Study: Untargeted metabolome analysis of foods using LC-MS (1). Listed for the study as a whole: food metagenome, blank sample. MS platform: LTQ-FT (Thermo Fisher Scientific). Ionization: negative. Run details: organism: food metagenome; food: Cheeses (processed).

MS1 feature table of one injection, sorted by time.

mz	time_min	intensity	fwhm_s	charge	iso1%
612.296	40.83	3.7e4	15	-	-
716.363	40.83	3.3e4	6	-	-
876.460	40.83	2.7e4	7	-	-
846.450	40.86	1.3e5	10	1	35
1225.602	40.86	9.3e4	11	1	55
938.522	40.86	7.6e4	12	1	48
139.282	40.86	7.2e4	7	-	-
1028.555	40.86	4.0e4	8	1	40
718.377	40.86	2.9e4	12	-	-
1436.786	40.86	2.9e4	8	-	-
759.391	40.89	9.2e4	23	1	29
1298.598	40.89	6.5e4	25	1	65
648.793	40.89	4.2e4	23	2	71
846.952	40.89	3.1e4	10	2	148
696.374	40.93	1.5e5	15	1	23
732.371	40.93	1.2e5	20	1	28
1124.127	40.93	6.0e4	43	-	-
1127.655	40.93	5.0e4	43	-	-
482.104	40.93	3.3e4	43	-	-
696.341	40.93	3.2e4	22	1	52
139.482	40.93	3.1e4	19	-	-
1486.744	40.93	2.9e4	12	-	-
696.461	40.93	2.9e4	19	-	-
690.552	40.96	8.2e4	20	-	-
612.650	40.96	7.6e4	116	-	-
1393.722	40.96	6.9e4	17	1	78
1120.623	40.96	6.2e4	66	-	-
561.199	40.96	5.9e4	115	-	-
789.197	40.96	5.8e4	26	-	-
748.649	40.96	5.8e4	43	-	-
552.442	40.96	5.1e4	20	-	-
424.955	40.96	4.0e4	29	-	-
1343.895	40.96	3.4e4	43	-	-
1104.850	40.96	3.3e4	12	-	-
483.076	40.96	3.3e4	64	-	-
424.951	40.96	3.3e4	31	-	-
845.087	40.96	3.2e4	43	-	-
696.410	41.00	1.5e5	14	-	-
1061.593	41.00	1.3e5	14	1	59
696.417	41.00	9.9e4	20	-	-
1138.132	41.00	9.2e4	14	2	142
139.282	41.00	9.0e4	13	-	-
696.363	41.00	8.6e4	19	1	42
690.572	41.00	8.3e4	10	-	-
750.211	41.00	7.5e4	116	-	-
613.842	41.00	7.5e4	20	-	-
789.219	41.00	5.6e4	17	-	-
552.459	41.00	5.0e4	19	-	-
789.455	41.00	4.0e4	20	1	30
697.329	41.00	3.5e4	7	-	-
460.384	41.00	3.1e4	12	-	-
559.452	41.00	2.8e4	82	-	-
560.760	41.00	2.7e4	65	-	-
1487.332	41.04	8.1e4	12	1	52
852.424	41.04	5.6e4	18	-	-
1393.700	41.04	5.4e4	19	-	-
424.970	41.04	3.8e4	17	-	-
394.616	41.04	3.6e4	16	-	-
364.188	41.04	3.3e4	16	-	-
1044.012	41.04	3.0e4	15	2	101
960.967	41.04	2.6e4	18	-	-
879.460	41.07	6.5e4	20	1	38
939.416	41.07	4.7e4	22	1	43
920.725	41.07	3.6e4	20	-	-
157.889	41.07	2.8e4	17	-	-
502.218	41.07	2.7e4	42	-	-
1176.616	41.09	6.6e4	13	2	117
697.320	41.12	5.0e4	13	1	50
860.465	41.12	2.9e4	8	1	29
1376.729	41.15	1.2e5	9	1	70
1282.731	41.15	4.7e4	8	-	-
1381.047	41.15	4.3e4	29	-	-
394.597	41.15	3.3e4	23	-	-
1223.643	41.15	2.8e4	11	2	83
979.491	41.15	2.8e4	11	2	125
799.374	41.17	1.1e5	12	1	41
1316.726	41.17	7.4e4	17	-	-
933.975	41.17	5.1e4	12	1	25
632.298	41.17	2.8e4	12	-	-
1166.611	41.19	1.6e5	12	1	62
965.461	41.19	1.6e5	14	1	49
1194.621	41.19	7.4e4	11	1	60
584.272	41.19	6.3e4	12	-	-
1173.588	41.19	3.8e4	8	1	64
1057.984	41.19	3.3e4	12	2	101
1002.541	41.22	7.0e4	9	1	47
799.349	41.22	5.1e4	15	1	38
1078.050	41.22	3.8e4	15	2	107
1413.763	41.22	3.5e4	8	2	149
793.363	41.22	3.2e4	14	-	-
789.186	41.25	4.6e4	37	-	-
1019.006	41.25	3.0e4	8	-	-
1300.685	41.27	8.8e4	11	1	67
1410.789	41.27	8.5e4	9	1	83
1036.530	41.27	3.9e4	8	2	96
1063.558	41.27	3.7e4	9	2	109
597.290	41.27	2.5e4	17	-	-
1079.978	41.30	5.1e4	12	2	115
1068.524	41.30	3.9e4	17	1	59
878.889	41.32	1.2e5	12	2	85
916.967	41.32	9.6e4	9	2	96
1317.727	41.32	9.4e4	22	1	70
1144.099	41.32	5.1e4	11	2	117
1375.741	41.32	4.7e4	8	2	98
713.407	41.32	4.3e4	14	-	-
552.436	41.32	4.1e4	28	-	-
713.346	41.32	3.6e4	12	-	-
817.453	41.32	2.6e4	9	2	125
1427.780	41.35	1.4e5	11	1	76
745.889	41.35	1.4e5	11	2	100
749.361	41.35	6.8e4	12	1	39
901.448	41.35	5.4e4	12	1	46
776.380	41.35	4.1e4	14	-	-
142.680	41.35	3.2e4	12	-	-
1011.553	41.35	2.6e4	12	-	-
858.423	41.38	6.0e4	14	1	37
630.326	41.38	3.9e4	12	1	37
613.783	41.38	3.9e4	9	-	-
552.403	41.38	2.9e4	5	-	-
789.139	41.38	2.9e4	6	-	-
1018.506	41.40	8.5e4	12	1	59
690.528	41.40	6.8e4	25	-	-
613.804	41.40	6.4e4	20	-	-
713.357	41.40	4.7e4	14	1	58
552.425	41.40	4.4e4	11	-	-
424.946	41.40	4.1e4	9	-	-
460.356	41.40	2.7e4	34	-	-
709.818	41.43	8.5e4	12	2	53
690.515	41.43	6.9e4	6	-	-
1313.713	41.43	6.6e4	9	2	173
1319.219	41.43	5.5e4	8	-	-
564.184	41.43	5.3e4	31	-	-
1298.635	41.43	4.4e4	17	1	72
1319.728	41.43	4.3e4	12	-	-
394.588	41.43	3.6e4	14	-	-
424.939	41.43	3.4e4	15	-	-
1006.537	41.43	3.4e4	11	2	134
920.678	41.43	2.7e4	8	-	-
708.394	41.45	5.2e4	12	1	38
1017.441	41.45	3.1e4	14	-	-
646.258	41.48	1.2e5	31	1	38
771.261	41.48	3.3e4	14	-	-
843.441	41.48	2.6e4	15	2	111
1127.596	41.51	4.6e4	12	1	45
1013.486	41.51	4.1e4	17	2	107
708.310	41.51	2.7e4	9	1	27
673.357	41.53	1.4e5	14	1	37
1080.605	41.53	1.3e5	28	1	21
1204.570	41.53	1.0e5	11	1	50
867.459	41.53	9.1e4	14	1	39
1438.691	41.53	8.3e4	9	1	68
1379.679	41.53	4.0e4	9	1	65
881.475	41.53	3.8e4	12	1	41
552.449	41.53	3.5e4	32	-	-
1079.563	41.53	3.1e4	14	-	-
892.432	41.56	8.6e4	14	1	50
1338.689	41.56	6.8e4	11	1	61
613.834	41.56	5.0e4	20	-	-
690.567	41.56	5.0e4	14	-	-
771.841	41.56	2.7e4	8	-	-
1198.613	41.58	9.6e4	9	1	55
770.851	41.58	4.7e4	11	2	82
528.283	41.61	1.6e5	15	1	28
783.427	41.61	1.3e5	12	1	37
840.448	41.61	5.5e4	11	1	44
457.246	41.61	4.3e4	17	-	-
583.263	41.61	2.7e4	18	-	-
990.565	41.63	1.0e5	24	1	54
974.507	41.63	7.2e4	17	1	43
1066.534	41.63	7.0e4	12	1	52
897.949	41.63	6.0e4	12	2	90
1411.784	41.63	3.4e4	14	-	-
1412.120	41.63	3.0e4	11	-	-
573.290	41.69	9.1e4	15	1	25
1077.555	41.69	8.6e4	17	-	-
827.428	41.69	4.9e4	12	1	29
648.310	41.69	3.6e4	15	1	29
1238.048	41.71	1.3e5	11	2	127
797.443	41.71	1.0e5	14	1	41
875.563	41.71	9.7e4	17	1	40
887.454	41.71	8.7e4	14	1	54
613.811	41.71	5.5e4	8	-	-
1228.737	41.71	5.3e4	12	1	54
1411.451	41.71	4.5e4	14	-	-
999.565	41.71	4.5e4	11	1	50
789.184	41.71	4.0e4	11	-	-
910.430	41.71	3.4e4	12	-	-
774.317	41.71	3.4e4	21	-	-
791.427	41.71	2.6e4	14	-	-
872.860	41.74	4.5e4	11	2	77
1092.597	41.74	3.6e4	18	1	54
870.413	41.74	3.0e4	12	-	-
874.425	41.76	4.3e4	8	-	-
1078.560	41.76	4.2e4	12	-	-
1091.486	41.76	3.2e4	9	-	-
790.412	41.76	2.8e4	12	1	33
1006.522	41.79	1.3e5	18	1	60
1006.503	41.79	6.1e4	12	1	53
790.424	41.79	5.6e4	17	-	-
1324.702	41.79	4.9e4	11	2	130
1034.512	41.79	4.1e4	11	1	56
556.263	41.79	4.0e4	18	1	30
1301.699	41.79	3.6e4	12	2	146
1034.591	41.79	2.8e4	14	1	61
1127.496	41.79	2.8e4	14	-	-
1090.438	41.81	6.3e4	14	1	45
1178.611	41.81	3.3e4	9	1	76
1204.696	41.81	2.9e4	8	-	-
1345.661	41.81	2.8e4	11	1	54
614.341	41.84	7.6e4	13	1	30
785.370	41.84	3.6e4	40	1	44
1094.602	41.84	2.8e4	13	1	39
1192.554	41.84	2.6e4	12	1	81
551.321	41.86	1.7e5	49	1	24
739.401	41.86	1.4e5	12	1	30
842.429	41.86	6.4e4	12	1	27
1181.194	41.86	4.2e4	8	2	87
964.054	41.86	2.9e4	21	-	-
845.445	41.89	8.5e4	9	1	45
926.451	41.89	7.0e4	17	1	39
1039.441	41.89	5.0e4	9	1	54
919.445	41.89	4.1e4	10	1	43
882.439	41.89	3.5e4	13	-	-
1123.547	41.89	2.9e4	12	1	68
1284.593	41.89	2.6e4	9	1	68
883.444	41.91	1.2e5	10	1	36
692.280	41.91	7.0e4	21	1	42
1302.654	41.91	3.7e4	14	1	79
1381.067	41.91	3.7e4	6	-	-
1259.053	41.91	3.1e4	7	2	94
150.686	41.94	5.7e4	6	-	-
998.555	41.94	4.9e4	12	-	-
552.441	41.94	4.4e4	29	-	-
460.368	41.94	2.9e4	36	-	-
502.218	41.94	2.9e4	37	-	-
964.504	41.94	2.6e4	33	-	-
690.544	41.96	7.4e4	32	-	-
1305.749	41.96	7.3e4	18	1	59
613.822	41.96	6.9e4	12	-	-
789.194	41.96	5.0e4	32	-	-
1104.858	41.96	2.7e4	29	-	-
963.518	41.99	7.9e4	38	1	68
770.407	41.99	5.5e4	13	1	23
1191.705	41.99	5.4e4	13	1	71
1217.542	41.99	4.1e4	14	1	75
1381.052	41.99	4.0e4	26	-	-
394.601	41.99	3.9e4	24	-	-
424.955	41.99	3.9e4	26	-	-
816.413	42.01	1.1e5	18	1	38
697.380	42.01	5.2e4	13	-	-
753.355	42.01	4.4e4	15	1	44
989.547	42.04	8.3e4	14	1	54
690.521	42.04	6.5e4	7	-	-
613.798	42.04	6.0e4	9	-	-
552.420	42.04	3.9e4	12	-	-
753.341	42.04	3.8e4	14	1	41
753.482	42.04	3.5e4	15	1	52
755.400	42.04	3.1e4	20	1	41
424.940	42.04	3.1e4	12	-	-
854.465	42.04	3.1e4	13	1	55
758.710	42.04	2.9e4	15	-	-
753.327	42.04	2.7e4	15	1	52
748.192	42.04	2.7e4	14	-	-
394.588	42.04	2.7e4	12	-	-
150.686	42.07	1.0e5	11	-	-
150.887	42.07	3.6e4	15	-	-
754.453	42.07	3.3e4	15	1	53
920.718	42.07	2.9e4	32	-	-
942.409	42.07	2.8e4	14	1	66
424.946	42.07	2.8e4	14	-	-
1169.554	42.10	8.1e4	23	1	60
775.399	42.10	4.8e4	21	1	30
1141.580	42.10	4.7e4	14	1	58
753.334	42.10	3.3e4	15	1	48
775.346	42.14	9.9e4	28	-	-
791.390	42.14	4.9e4	18	-	-
1155.574	42.14	4.0e4	15	1	57
1098.970	42.14	3.9e4	14	2	105
394.607	42.14	3.2e4	41	-	-
1070.593	42.16	8.7e4	12	1	59
824.455	42.16	6.1e4	18	1	38
1262.204	42.16	3.2e4	6	1	122
681.775	42.16	2.8e4	14	2	93
761.341	42.19	8.3e4	14	1	54
969.530	42.19	3.8e4	12	1	46
1394.274	42.19	3.4e4	6	-	-
1274.649	42.19	3.3e4	11	1	56
1001.498	42.22	8.6e4	14	1	45
721.757	42.22	8.2e4	19	2	67
1016.518	42.22	7.7e4	14	2	92
1052.533	42.22	6.4e4	13	1	52
1016.499	42.22	3.9e4	13	1	44
1112.624	42.22	3.8e4	11	-	-
1385.775	42.22	3.6e4	11	1	74
1075.533	42.22	3.0e4	8	2	151
1394.777	42.22	2.7e4	6	-	-
1017.056	42.24	1.4e5	8	-	-
882.460	42.24	1.0e5	14	1	43
566.751	42.24	5.1e4	14	-	-
1018.028	42.24	4.6e4	11	-	-
1333.734	42.24	4.2e4	8	1	50
807.388	42.24	3.9e4	9	2	65
338.089	42.24	3.7e4	43	-	-
1125.094	42.24	3.2e4	9	2	143
683.363	42.24	2.8e4	17	-	-
1034.506	42.27	1.1e5	12	1	50
316.167	42.27	7.8e4	11	1	26
358.199	42.27	2.7e4	16	-	-
1262.696	42.29	1.5e5	17	1	71
1230.726	42.29	1.1e5	12	1	73
988.488	42.29	1.1e5	12	2	114
1095.555	42.29	9.5e4	14	2	147
1121.036	42.29	4.2e4	11	-	-
983.490	42.29	3.8e4	12	1	47
726.332	42.29	3.7e4	14	1	42
794.410	42.29	3.1e4	16	-	-
644.315	42.29	3.0e4	12	-	-
1281.592	42.29	2.6e4	8	1	60
532.216	42.32	1.3e5	25	1	25
1162.578	42.32	1.1e5	24	1	43
1122.038	42.32	5.0e4	9	-	-
1149.105	42.32	4.5e4	9	2	129
613.848	42.32	3.9e4	5	-	-
1140.574	42.32	2.9e4	16	2	89
793.363	42.32	2.8e4	16	1	33
900.422	42.32	2.6e4	12	2	104
904.456	42.34	1.0e5	13	1	39
769.446	42.34	4.4e4	14	1	44
960.920	42.34	2.6e4	11	-	-
730.379	42.37	1.2e5	13	1	33
628.314	42.37	5.2e4	11	1	31
1035.340	42.37	4.1e4	14	1	61
1252.132	42.37	4.0e4	11	1	35
961.942	42.37	3.2e4	11	-	-
941.475	42.37	3.0e4	14	1	46
1363.742	42.40	1.1e5	10	1	62
1162.076	42.40	9.4e4	24	-	-
1428.671	42.40	5.8e4	10	1	70
943.495	42.40	5.2e4	10	1	50
1133.581	42.40	3.0e4	13	1	71
1295.147	42.40	2.6e4	10	2	122
796.396	42.40	2.6e4	10	2	144
1112.577	42.40	2.6e4	13	1	67
1139.074	42.42	4.0e4	21	2	145
868.443	42.42	3.4e4	11	1	43
713.829	42.42	3.3e4	11	2	68
714.369	42.45	4.6e4	15	1	36
471.283	42.45	3.9e4	15	-	-
1163.078	42.48	8.5e4	25	-	-
811.421	42.48	7.7e4	15	-	-
617.298	42.48	3.3e4	15	1	38
952.491	42.48	3.3e4	12	1	35
902.465	42.50	8.2e4	10	1	61
1214.575	42.50	2.6e4	12	2	161
812.413	42.53	5.0e4	12	1	46
1124.604	42.53	2.8e4	10	1	66
730.416	42.56	7.2e4	15	1	31
801.464	42.56	4.0e4	13	1	28
1277.680	42.56	3.9e4	13	1	77
1126.615	42.56	3.7e4	13	1	56
661.369	42.56	3.7e4	12	-	-
694.416	42.56	3.2e4	17	1	35
1019.012	42.59	8.3e4	14	2	122
1161.552	42.59	7.8e4	22	1	60
875.449	42.59	6.9e4	14	1	43
996.009	42.59	6.6e4	12	2	105
613.836	42.59	5.8e4	40	-	-
1062.624	42.59	4.6e4	15	-	-
690.563	42.59	4.4e4	31	-	-
552.454	42.59	3.1e4	27	-	-
424.965	42.59	2.6e4	26	-	-
834.436	42.62	5.0e4	14	1	42
162.494	42.62	4.9e4	14	-	-
1358.244	42.65	9.8e4	12	2	145
859.458	42.65	3.5e4	25	1	58
599.342	42.68	1.2e5	12	1	29
598.253	42.68	8.6e4	20	1	32
687.421	42.68	8.5e4	12	1	32
1381.246	42.68	7.4e4	14	2	177
614.341	42.68	4.3e4	9	1	33
690.544	42.70	6.2e4	37	-	-
617.224	42.70	5.3e4	12	2	61
886.444	42.70	3.7e4	8	-	-
660.274	42.70	3.2e4	24	-	-
956.496	42.73	5.8e4	10	1	44
1060.574	42.73	5.0e4	10	2	96
960.496	42.73	3.7e4	10	1	44
1426.820	42.73	3.2e4	8	1	67
1100.515	42.73	2.7e4	12	-	-
1418.683	42.76	7.6e4	8	2	149
668.836	42.76	4.5e4	10	-	-
744.362	42.76	3.4e4	14	1	27
654.318	42.79	1.3e5	12	2	83
770.409	42.79	1.1e5	13	1	36
977.547	42.79	3.2e4	10	1	55
863.393	42.79	3.2e4	16	1	49
761.340	42.79	3.1e4	12	-	-
1218.625	42.79	3.0e4	12	1	62
394.605	42.79	2.5e4	28	-	-
1309.647	42.82	5.5e4	13	1	83
